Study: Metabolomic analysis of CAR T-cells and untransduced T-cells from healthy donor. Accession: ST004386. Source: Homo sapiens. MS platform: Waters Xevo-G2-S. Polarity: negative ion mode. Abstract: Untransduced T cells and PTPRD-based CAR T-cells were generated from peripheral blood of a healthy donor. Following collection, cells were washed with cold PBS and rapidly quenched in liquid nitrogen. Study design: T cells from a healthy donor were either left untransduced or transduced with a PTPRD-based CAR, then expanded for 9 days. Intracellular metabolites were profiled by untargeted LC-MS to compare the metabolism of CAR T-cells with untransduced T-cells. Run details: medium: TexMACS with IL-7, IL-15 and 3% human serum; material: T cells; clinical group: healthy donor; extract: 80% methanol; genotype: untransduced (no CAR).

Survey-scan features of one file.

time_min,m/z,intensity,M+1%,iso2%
19.57,470.812,6.2e3,-,-
19.57,454.832,6.1e3,-,-
19.57,132.910,4.9e3,-,-
19.57,358.851,4.8e3,-,-
19.57,618.900,4.3e3,-,-
19.57,406.837,4.2e3,-,-
19.57,373.823,4.0e3,-,-
19.59,603.924,8.0e3,-,-
19.59,178.822,7.3e3,-,-
19.59,454.839,6.3e3,-,-
19.59,278.910,4.5e3,-,-
19.59,152.914,4.1e3,-,-
19.59,488.786,4.1e3,-,-
19.59,292.846,4.0e3,-,-
19.59,511.737,4.0e3,-,-
19.59,180.820,3.9e3,-,-
19.61,456.782,9.4e3,-,-
19.61,486.786,8.6e3,-,-
19.61,296.849,7.8e3,-,-
19.61,472.749,6.7e3,-,-
19.61,389.825,6.5e3,-,-
19.61,437.831,5.8e3,-,-
19.61,159.897,4.9e3,-,-
19.63,136.916,1.2e4,-,-
19.63,263.874,8.9e3,-,-
19.63,420.813,7.2e3,-,-
19.63,494.814,5.7e3,-,-
19.63,326.851,4.5e3,-,-
19.64,310.869,1.2e4,-,-
19.64,103.926,1.1e4,-,-
19.64,230.894,5.6e3,-,-
19.64,460.758,4.6e3,-,-
19.64,218.876,4.1e3,-,-
19.66,233.868,1.1e4,-,-
19.66,330.819,1.1e4,-,-
19.66,180.907,7.9e3,-,-
19.66,126.887,7.7e3,-,-
19.66,312.857,7.0e3,-,-
19.66,235.865,6.6e3,-,-
19.66,297.839,6.2e3,-,-
19.66,172.872,6.2e3,-,-
19.66,166.873,5.6e3,-,-
19.66,444.764,5.1e3,-,-
19.66,346.819,4.9e3,-,-
19.66,128.884,4.9e3,-,-
19.66,170.880,4.9e3,-,-
19.66,138.913,4.6e3,-,-
19.66,332.815,4.4e3,-,-
19.66,329.811,3.8e3,-,-
19.68,184.883,3.5e4,-,-
19.68,162.846,3.0e4,14,31
19.68,141.874,1.8e4,-,-
19.68,255.831,1.6e4,-,-
19.68,257.827,1.5e4,-,-
19.68,125.879,1.3e4,-,-
19.68,143.871,1.2e4,-,-
19.68,301.815,8.5e3,-,-
19.68,384.739,7.3e3,-,-
19.68,246.874,6.7e3,-,-
19.68,161.857,6.0e3,-,-
19.68,132.929,6.0e3,-,-
19.68,300.816,5.9e3,-,-
19.68,259.823,4.7e3,-,-
19.68,163.896,4.4e3,-,-
19.68,209.839,4.2e3,-,-
19.68,198.900,4.1e3,-,-
19.68,202.886,4.0e3,-,-
19.68,174.876,3.8e3,-,-
19.69,160.848,3.3e4,-,-
19.69,195.818,3.3e4,-,-
19.69,284.813,2.9e4,-,-
19.69,185.886,2.0e4,-,-
19.69,199.813,1.9e4,-,-
19.69,157.869,1.9e4,-,-
19.69,279.865,1.9e4,-,-
19.69,222.845,1.8e4,-,-
19.69,186.880,1.7e4,-,-
19.69,207.842,1.5e4,-,-
19.69,205.848,1.4e4,-,-
19.69,122.900,1.4e4,-,-
19.69,229.883,1.3e4,-,-
19.69,159.867,1.2e4,-,-
19.69,286.810,1.2e4,-,-
19.69,189.865,1.1e4,-,-
19.69,223.848,1.1e4,-,-
19.69,176.843,9.5e3,-,-
19.69,281.863,9.3e3,-,-
19.69,362.791,9.3e3,-,-
19.69,127.876,9.3e3,-,-
19.69,153.874,9.3e3,-,-
19.69,594.896,9.2e3,-,-
19.69,285.808,8.1e3,-,-
19.69,206.833,7.7e3,-,-
19.69,155.871,7.7e3,-,-
19.69,135.906,6.3e3,-,-
19.69,306.761,6.0e3,-,-
19.69,283.802,5.7e3,-,-
19.69,208.833,5.2e3,-,-
19.69,190.861,5.0e3,-,-
19.69,124.897,4.9e3,-,-
19.69,168.894,4.7e3,-,-
19.69,123.907,4.6e3,-,-
19.69,280.861,4.3e3,-,-
19.71,134.901,3.3e4,-,-
19.71,136.898,1.1e4,-,-
19.71,110.981,1.1e4,-,-
19.71,282.841,7.7e3,-,-
19.71,231.883,5.8e3,-,-
19.71,379.793,5.1e3,-,-
19.71,201.889,4.9e3,-,-
19.71,178.913,4.6e3,-,-
19.71,333.794,4.4e3,-,-
19.71,462.721,4.3e3,-,-
19.73,191.953,2.0e4,-,-
19.73,217.868,1.8e4,-,-
19.73,245.899,1.0e4,-,-
19.73,188.865,9.9e3,-,-
19.73,225.932,8.4e3,-,-
19.73,462.760,7.3e3,-,-
19.73,433.751,6.4e3,-,-
19.73,495.725,6.4e3,-,-
19.73,209.955,6.0e3,-,-
19.73,251.846,5.1e3,-,-
19.73,366.773,4.3e3,-,-
19.75,199.858,2.3e4,-,-
19.75,372.821,2.0e4,-,-
19.75,118.934,2.0e4,-,-
19.75,114.939,2.0e4,-,-
19.75,216.862,1.9e4,-,-
19.75,394.771,1.8e4,-,-
19.75,311.842,1.8e4,-,-
19.75,256.897,1.3e4,-,-
19.75,272.801,1.2e4,-,-
19.75,261.860,1.2e4,-,-
19.75,100.934,1.1e4,-,-
19.75,287.787,1.1e4,-,-
19.75,208.941,1.0e4,-,-
19.75,295.842,9.7e3,-,-
19.75,163.936,8.7e3,-,-
19.75,113.932,8.5e3,-,-
19.75,316.792,8.4e3,-,-
19.75,312.850,8.1e3,-,-
19.75,200.860,7.9e3,-,-
19.75,378.791,7.9e3,-,-
19.75,365.767,7.8e3,-,-
19.75,306.885,7.2e3,-,-
19.75,161.923,6.4e3,-,-
19.75,207.930,6.3e3,-,-
19.75,325.869,6.1e3,-,-
19.75,348.762,6.0e3,-,-
19.75,232.839,6.0e3,-,-
19.75,357.842,5.9e3,-,-
19.75,444.758,5.6e3,-,-
19.75,321.913,5.5e3,-,-
19.75,144.930,5.4e3,-,-
19.75,283.843,4.8e3,-,-
19.75,680.824,4.7e3,-,-
19.75,396.782,4.1e3,-,-
19.75,433.715,3.9e3,-,-
19.75,256.855,3.8e3,-,-
19.76,250.849,2.6e4,21,-
19.76,266.842,1.5e4,-,-
19.76,344.826,1.4e4,-,-
19.76,264.830,1.4e4,-,-
19.76,658.848,1.3e4,-,-
19.76,343.818,1.2e4,-,-
19.76,422.810,1.2e4,44,-
19.76,362.828,1.1e4,-,-
19.76,173.877,1.1e4,-,-
19.76,411.773,9.9e3,43,-
19.76,472.747,8.5e3,-,-
19.76,212.922,8.3e3,-,-
19.76,426.747,8.1e3,-,-
19.76,257.906,7.0e3,-,-
19.76,439.768,6.9e3,-,-
19.76,268.879,6.9e3,-,-
19.76,494.733,5.9e3,-,-
19.76,391.819,5.4e3,-,-
19.76,416.749,5.1e3,-,-
19.76,317.796,5.0e3,-,-
19.76,543.679,4.9e3,-,-
19.76,249.844,4.9e3,-,-
19.76,390.824,4.0e3,-,-
19.76,657.841,3.8e3,-,-
19.78,424.810,1.4e4,-,-
19.78,361.827,1.3e4,-,-
19.78,177.910,8.6e3,-,-
19.78,721.857,6.9e3,-,-
19.78,246.896,5.2e3,-,-
19.78,492.793,4.1e3,-,-
19.78,743.832,4.0e3,-,-
19.78,557.723,3.9e3,-,-
19.80,590.947,1.4e4,-,-
19.80,486.800,7.7e3,-,-
19.80,342.846,7.5e3,-,-
19.80,441.799,6.5e3,-,-
19.80,262.867,6.1e3,-,-
19.80,337.425,6.1e3,-,-
19.80,495.734,6.0e3,-,-
19.80,775.812,5.3e3,65,-
19.80,306.879,4.4e3,-,-
19.80,207.935,4.1e3,-,-
19.80,184.914,3.8e3,-,-
19.81,307.868,2.2e4,-,-
19.81,339.840,1.8e4,-,-
19.81,407.829,1.3e4,-,-
19.81,456.776,1.2e4,45,-
19.81,263.878,9.2e3,-,-
19.81,197.933,9.1e3,-,-
19.81,675.850,9.0e3,-,-
19.81,276.907,6.0e3,-,-
19.81,149.913,5.4e3,-,-
19.81,338.857,5.2e3,-,-
19.81,453.804,4.7e3,-,-
19.81,704.853,4.3e3,-,-
19.81,254.845,4.0e3,-,-
19.81,382.768,3.8e3,-,-
19.83,240.917,2.8e4,-,-
19.83,145.937,2.5e4,-,-
19.83,166.917,2.3e4,-,-
19.83,352.867,1.7e4,-,-
19.83,182.911,1.5e4,-,-
19.83,353.901,9.0e3,-,-
19.83,460.750,8.0e3,-,-
19.83,303.912,5.2e3,-,-
19.83,473.775,5.0e3,-,-
19.83,409.846,4.8e3,-,-
19.83,753.830,4.2e3,-,-
19.83,743.842,4.1e3,-,-
19.83,528.740,3.8e3,-,-
19.83,375.860,3.7e3,-,-
19.85,346.068,2.5e4,16,-
19.85,308.899,1.3e4,-,-
19.85,148.906,1.1e4,-,-
19.85,457.813,1.0e4,-,-
19.85,164.902,7.8e3,-,-
19.85,461.783,7.7e3,-,-
19.85,524.762,6.6e3,-,-
19.85,371.815,6.0e3,-,-
19.85,470.822,5.9e3,-,-
19.85,394.794,4.5e3,-,-
19.85,154.980,4.3e3,-,-
19.85,302.903,4.1e3,-,-
19.87,576.932,2.4e4,21,-
19.87,151.929,2.0e4,-,-
19.87,556.925,1.2e4,-,-
19.87,147.898,9.8e3,-,-
19.87,490.784,8.0e3,-,-
19.87,365.897,5.2e3,-,-
19.87,420.859,4.9e3,-,-
19.87,688.884,4.2e3,-,-
19.87,708.834,4.0e3,-,-
19.88,392.865,1.2e4,-,-
19.88,676.892,8.4e3,-,-
19.88,376.891,4.3e3,-,-
19.88,303.862,4.0e3,-,-
19.88,453.882,3.7e3,-,-
19.90,165.909,3.3e4,-,-
19.90,235.934,2.2e4,-,-
19.90,604.927,2.1e4,19,-
19.90,389.824,1.5e4,-,-
19.90,424.822,9.6e3,-,-
19.90,388.815,7.0e3,-,-
19.90,411.802,6.4e3,-,-
19.90,575.946,5.9e3,-,-
19.90,314.421,5.0e3,-,-
19.90,648.892,4.5e3,-,-
19.90,275.915,3.9e3,-,-
19.92,356.843,1.9e4,-,-
19.92,393.801,1.3e4,-,-
19.92,196.922,1.1e4,-,-
19.92,353.411,8.0e3,24,-
19.92,580.904,4.9e3,-,-
19.92,460.854,4.5e3,-,-
19.93,439.820,1.3e4,-,-
19.93,401.407,7.9e3,-,-
19.93,287.900,6.8e3,-,-
19.93,406.831,5.2e3,-,-
19.97,134.871,8.7e3,-,-
19.97,627.914,7.0e3,-,-
19.97,488.784,6.1e3,-,-
19.97,163.893,5.1e3,-,-
19.97,409.851,4.2e3,-,-
19.99,574.924,3.6e4,-,-
19.99,132.874,8.0e3,-,-
19.99,167.920,7.8e3,-,-
19.99,323.041,7.5e3,-,-
19.99,424.833,6.7e3,-,-
19.99,371.850,5.3e3,-,-
19.99,698.876,4.4e3,-,-
19.99,508.794,4.2e3,-,-
19.99,395.797,3.9e3,-,-
20.00,241.901,1.4e4,-,-
20.00,307.908,8.4e3,-,-
20.00,369.875,5.5e3,-,-
20.00,362.063,5.0e3,-,-
20.00,456.805,4.8e3,-,-
20.00,541.781,4.7e3,-,-
20.00,372.902,4.1e3,-,-
20.02,237.921,9.0e3,-,-
20.02,551.915,8.3e3,-,-
20.02,455.810,5.5e3,-,-
20.02,226.885,3.9e3,-,-
20.04,211.916,8.1e3,-,-
20.04,477.843,5.2e3,-,-
20.04,670.915,4.7e3,-,-
20.04,184.918,4.3e3,-,-
20.04,428.806,4.2e3,-,-
20.05,501.930,7.8e3,-,-
20.05,557.775,6.4e3,-,-
20.05,312.849,4.3e3,-,-
20.07,506.791,1.3e4,36,-
20.07,575.928,6.9e3,-,-
20.07,424.827,6.2e3,-,-
20.07,590.744,4.7e3,-,-
20.07,533.899,4.6e3,-,-
20.07,507.826,4.3e3,-,-
20.07,553.905,3.9e3,-,-
20.09,574.780,1.2e4,37,-
20.09,603.882,1.1e4,-,-
20.09,581.900,7.4e3,-,-
20.09,437.865,7.0e3,-,-
20.09,387.887,5.9e3,-,-
20.09,590.739,4.6e3,-,-
20.09,440.815,3.9e3,-,-
20.11,263.887,6.5e3,-,-
20.11,214.933,4.6e3,-,-
20.11,202.921,3.9e3,-,-
20.12,287.902,6.8e3,-,-
20.15,556.775,1.3e4,-,-
20.15,438.802,8.2e3,-,-
20.15,451.833,4.0e3,-,-
20.15,436.874,4.0e3,-,-
20.15,576.776,4.0e3,-,-
20.15,409.857,3.9e3,-,-
20.17,558.769,4.9e3,-,-
20.17,631.884,4.4e3,-,-
20.19,371.846,7.8e3,-,-
20.19,391.852,4.5e3,-,-
20.19,367.880,4.4e3,-,-
20.19,419.861,4.3e3,-,-
20.20,439.827,1.5e4,-,-
20.20,254.946,4.7e3,-,-
20.22,501.812,5.7e3,-,-
20.25,557.783,6.3e3,-,-
20.29,245.882,2.0e4,-,-
20.31,424.828,5.3e3,-,-
20.31,136.944,3.8e3,-,-
20.34,501.806,5.6e3,-,-
20.34,357.885,5.2e3,-,-
20.36,575.920,5.0e3,-,-
20.37,573.763,4.3e3,-,-
20.39,460.854,3.8e3,-,-
20.44,320.897,5.4e3,-,-
20.46,407.861,7.1e3,-,-
20.46,455.805,4.3e3,-,-
20.48,575.924,5.9e3,-,-
20.48,389.829,4.0e3,-,-
20.49,440.903,3.9e3,-,-
20.49,256.919,3.9e3,-,-
20.51,421.828,7.5e3,-,-
20.53,437.865,5.8e3,-,-
20.56,245.877,1.8e4,-,-
20.56,320.900,5.1e3,-,-
20.56,136.942,3.9e3,-,-
20.63,310.886,4.8e3,-,-
20.67,216.927,4.1e3,-,-
20.70,245.872,2.0e4,-,-
20.72,136.947,4.8e3,-,-
20.73,186.939,9.5e3,-,-
20.73,196.923,4.0e3,-,-
20.75,167.917,6.4e3,-,-
20.75,216.924,4.0e3,-,-
20.77,391.842,5.4e3,-,-
20.84,96.965,8.3e3,-,-
20.84,575.919,4.5e3,-,-
20.91,263.884,6.5e3,-,-
20.91,421.832,6.2e3,-,-
20.92,372.915,4.0e3,-,-
20.94,356.847,5.7e3,-,-
20.94,308.905,5.3e3,-,-
20.94,357.886,4.4e3,-,-
20.99,216.927,4.0e3,-,-
21.06,254.933,6.2e3,-,-
21.06,324.871,5.6e3,-,-
21.14,121.035,2.4e4,-,-
21.14,372.915,2.3e4,-,-
21.14,440.904,2.2e4,-,-
21.14,191.954,1.8e4,-,-
21.14,508.893,1.2e4,-,-
21.14,310.884,1.0e4,-,-
21.14,176.964,6.7e3,-,-
21.14,156.902,6.6e3,-,-
21.14,378.932,6.5e3,-,-
21.23,136.947,4.4e3,-,-
21.28,371.846,5.0e3,-,-
21.28,392.861,4.0e3,-,-
21.29,387.887,4.0e3,-,-
21.31,254.934,6.6e3,-,-
21.31,391.845,4.3e3,-,-
